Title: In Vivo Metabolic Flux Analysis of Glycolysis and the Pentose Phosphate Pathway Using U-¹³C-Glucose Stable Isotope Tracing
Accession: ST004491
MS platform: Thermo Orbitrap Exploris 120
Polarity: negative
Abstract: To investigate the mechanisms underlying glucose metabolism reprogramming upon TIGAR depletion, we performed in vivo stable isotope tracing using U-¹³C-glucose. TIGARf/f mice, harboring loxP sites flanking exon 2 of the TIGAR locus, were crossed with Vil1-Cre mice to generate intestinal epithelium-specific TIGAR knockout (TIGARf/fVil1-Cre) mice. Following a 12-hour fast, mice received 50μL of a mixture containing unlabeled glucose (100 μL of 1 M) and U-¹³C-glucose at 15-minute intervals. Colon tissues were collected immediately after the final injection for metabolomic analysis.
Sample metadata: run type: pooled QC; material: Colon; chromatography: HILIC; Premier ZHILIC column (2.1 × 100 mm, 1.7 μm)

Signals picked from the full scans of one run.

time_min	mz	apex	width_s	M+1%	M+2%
0.71	694.368	7.5e4	4	-	-
0.72	720.347	1.0e5	4	-	-
0.72	676.321	7.2e4	4	-	-
0.72	729.201	7.2e4	13	-	-
0.72	537.357	5.9e4	7	-	-
0.72	497.308	5.7e4	10	-	-
0.72	662.365	5.6e4	8	-	-
0.72	678.339	4.8e4	4	-	-
0.72	457.236	7.3e4	8	-	-
0.72	459.251	7.2e4	3	-	-
0.72	750.565	5.4e4	4	-	-
0.72	552.225	4.5e4	7	-	-
0.72	1026.639	4.1e4	2	-	-
0.73	397.222	1.0e5	29	-	-
0.73	469.154	6.9e4	7	-	-
0.74	595.232	1.6e5	13	-	-
0.74	718.332	9.7e4	4	-	-
0.74	596.251	7.2e4	7	-	-
0.74	452.237	5.8e4	4	-	-
0.74	570.218	5.6e4	7	-	-
0.74	497.167	4.7e4	8	-	-
0.75	491.239	1.6e5	13	-	-
0.75	578.285	8.7e4	7	-	-
0.75	554.207	5.7e4	5	-	-
0.75	753.289	5.6e4	6	-	-
0.75	934.595	4.3e4	3	-	-
0.75	813.546	4.0e4	3	-	-
0.75	408.251	4.0e4	6	-	-
0.75	728.201	3.9e4	15	-	-
0.75	443.210	3.5e4	3	-	-
0.75	751.434	6.9e4	4	-	-
0.75	550.255	5.1e4	5	-	-
0.75	513.271	4.2e4	6	-	-
0.76	833.454	4.1e4	8	-	-
0.77	395.257	7.1e4	18	-	-
0.77	518.286	4.8e4	4	-	-
0.77	507.212	4.2e4	5	-	-
0.77	519.269	4.0e4	12	-	-
0.77	474.331	4.0e4	6	-	-
0.77	537.255	3.7e4	4	-	-
0.78	494.289	5.0e4	5	-	-
0.78	707.260	4.7e4	2	-	-
0.79	624.388	1.8e5	9	43	-
0.79	652.419	5.9e4	10	-	-
0.79	647.319	5.7e4	32	-	-
0.79	642.091	5.6e4	15	-	-
0.79	805.229	3.2e4	3	-	-
0.79	393.241	3.0e4	7	-	-
0.80	534.282	9.3e4	9	-	-
0.80	650.403	4.1e4	7	-	-
0.80	453.158	4.0e4	3	-	-
0.80	459.251	3.4e4	4	-	-
0.80	867.514	3.3e4	5	-	-
0.81	805.295	3.8e4	4	-	-
0.81	639.224	3.6e4	3	-	-
0.81	789.546	3.5e4	6	-	-
0.81	469.281	3.5e4	8	-	-
0.82	578.321	5.2e4	5	-	-
0.82	543.245	4.1e4	3	-	-
0.82	538.355	3.3e4	8	-	-
0.83	723.290	1.4e5	4	38	-
0.83	649.256	9.1e4	3	-	-
0.83	621.223	8.8e4	3	-	-
0.83	782.314	8.7e4	4	61	53
0.83	892.580	8.0e4	3	50	-
0.83	647.239	8.0e4	4	-	-
0.83	620.225	6.6e4	4	-	-
0.83	775.298	6.4e4	3	42	-
0.83	391.992	5.8e4	2	-	-
0.83	404.918	5.7e4	3	-	-
0.83	628.278	5.6e4	3	-	-
0.83	620.367	5.1e4	3	-	-
0.83	602.261	5.0e4	3	-	-
0.83	559.219	4.5e4	3	-	-
0.83	857.299	4.0e4	2	-	-
0.83	722.291	3.6e4	3	-	-
0.83	654.353	3.3e4	3	-	-
0.83	630.352	1.5e5	3	33	-
0.83	693.245	8.2e4	4	49	-
0.83	692.246	7.8e4	3	-	-
0.83	688.355	5.5e4	3	-	-
0.83	592.336	4.8e4	3	-	-
0.83	646.240	4.4e4	3	-	-
0.83	751.322	4.1e4	3	-	-
0.83	704.329	4.0e4	3	-	-
0.83	403.921	3.7e4	3	-	-
0.83	396.903	3.5e4	3	-	-
0.83	395.905	3.3e4	2	-	-
0.84	604.336	6.0e4	3	-	-
0.84	614.318	4.1e4	2	-	-
0.84	642.294	3.0e4	10	-	-
0.85	622.225	3.6e4	3	-	-
0.85	612.303	3.5e4	4	-	-
0.86	553.308	2.1e5	2	-	-
0.86	579.323	4.0e4	4	-	-
0.86	581.339	3.8e4	2	-	-
0.88	597.251	1.1e5	8	-	-
0.88	662.364	4.2e4	5	-	-
0.88	438.269	3.2e4	10	-	-
0.88	670.287	3.2e4	8	-	-
0.89	578.285	3.3e4	10	-	-
0.89	680.353	3.1e4	8	-	-
0.90	421.019	5.1e4	10	-	-
0.90	596.251	3.5e4	5	-	-
0.90	752.290	3.5e4	7	-	-
0.90	607.381	3.3e4	10	-	-
0.90	697.298	3.4e4	10	-	-
0.90	769.263	3.4e4	6	-	-
0.90	884.212	3.3e4	6	64	-
0.91	722.400	3.7e4	4	68	-
0.92	757.322	3.4e4	12	-	-
0.93	400.213	3.2e4	3	-	-
0.93	753.288	3.2e4	12	-	-
0.94	699.153	3.4e4	11	-	-
0.96	758.177	4.3e4	12	-	-
0.97	550.315	9.4e4	32	44	-
0.97	617.193	5.0e4	11	-	-
1.00	663.221	4.4e4	13	-	-
1.00	429.195	3.5e4	9	41	-
1.02	624.224	1.1e5	14	35	19
1.02	643.241	8.4e4	31	-	-
1.03	469.153	7.4e4	5	35	-
1.03	707.334	6.7e4	3	-	-
1.04	757.179	4.1e4	14	-	-
1.06	580.218	1.3e5	28	-	-
1.06	643.288	9.3e4	28	-	-
1.06	582.214	6.9e4	31	26	16
1.06	639.224	4.5e4	29	-	-
1.08	396.218	2.2e5	58	-	-
1.08	466.857	5.0e4	11	-	-
1.08	483.116	3.9e4	24	-	-
1.08	467.855	3.7e4	4	36	-
1.08	581.217	7.9e4	29	-	-
1.08	669.409	6.9e4	4	38	-
1.08	465.858	6.2e4	4	-	-
1.08	435.359	4.7e4	10	-	-
1.09	538.313	7.2e4	6	29	-
1.10	612.411	7.8e4	4	37	-
1.10	874.541	5.4e4	3	40	-
1.10	709.269	3.4e4	3	-	-
1.11	568.170	5.1e4	3	-	-
1.11	774.299	4.8e4	2	-	-
1.11	710.269	4.4e4	2	66	-
1.11	746.235	4.2e4	3	-	-
1.11	679.344	3.3e4	2	-	-
1.12	569.168	1.1e5	3	48	-
1.12	706.429	1.0e5	4	36	11
1.12	853.482	6.2e4	3	48	-
1.12	433.948	3.3e4	4	-	-
1.12	910.401	3.3e4	4	69	-
1.12	461.015	3.2e4	3	-	-
1.12	898.353	3.1e4	2	-	-
1.13	678.398	2.2e5	4	36	10
1.13	405.096	1.6e5	3	22	-
1.13	424.057	1.0e5	3	32	-
1.13	423.059	7.0e4	3	-	-
1.13	446.039	5.3e4	3	37	-
1.13	462.014	4.9e4	3	-	-
1.13	704.414	4.3e4	4	40	-
1.13	476.965	4.0e4	4	45	-
1.13	445.041	3.8e4	3	-	-
1.13	644.235	3.0e4	8	-	-
1.14	765.291	7.9e4	4	62	20
1.14	764.292	6.5e4	4	-	-
1.14	475.966	4.4e4	4	-	-
1.15	730.353	4.6e4	3	-	-
1.15	746.328	4.1e4	4	44	-
1.15	520.268	5.2e4	32	-	-
1.15	616.196	3.4e4	13	-	-
1.17	507.081	1.0e5	3	35	-
1.17	506.082	6.9e4	2	-	-
1.17	568.267	6.0e4	29	-	-
1.17	527.307	4.3e4	26	-	-
1.17	425.291	3.3e4	11	-	-
1.18	523.287	1.2e5	30	-	-
1.19	621.303	3.5e5	42	-	-
1.19	469.153	9.4e4	7	34	-
1.19	461.005	4.7e4	5	-	-
1.19	623.316	4.5e4	26	-	-
1.19	458.061	3.6e4	3	-	-
1.19	618.194	3.5e4	13	-	-
1.19	454.167	3.1e4	7	-	-
1.19	541.172	3.0e5	4	26	-
1.19	546.281	2.3e5	15	30	-
1.19	558.991	6.0e4	6	-	-
1.19	481.005	4.0e4	5	-	-
1.19	525.038	3.7e4	5	-	-
1.19	529.306	3.3e4	4	-	-
1.19	912.121	3.1e4	4	-	-
1.20	848.314	1.8e5	5	59	-
1.20	913.120	9.2e4	4	83	71
1.20	540.175	8.8e4	4	-	-
1.20	559.988	8.0e4	6	50	-
1.20	671.109	7.5e4	4	55	68
1.20	544.267	6.5e4	30	29	-
1.20	647.022	6.4e4	4	-	-
1.20	687.082	6.1e4	4	59	53
1.20	638.225	5.1e4	28	-	-
1.20	732.298	4.6e4	5	31	-
1.20	457.226	4.6e4	9	-	-
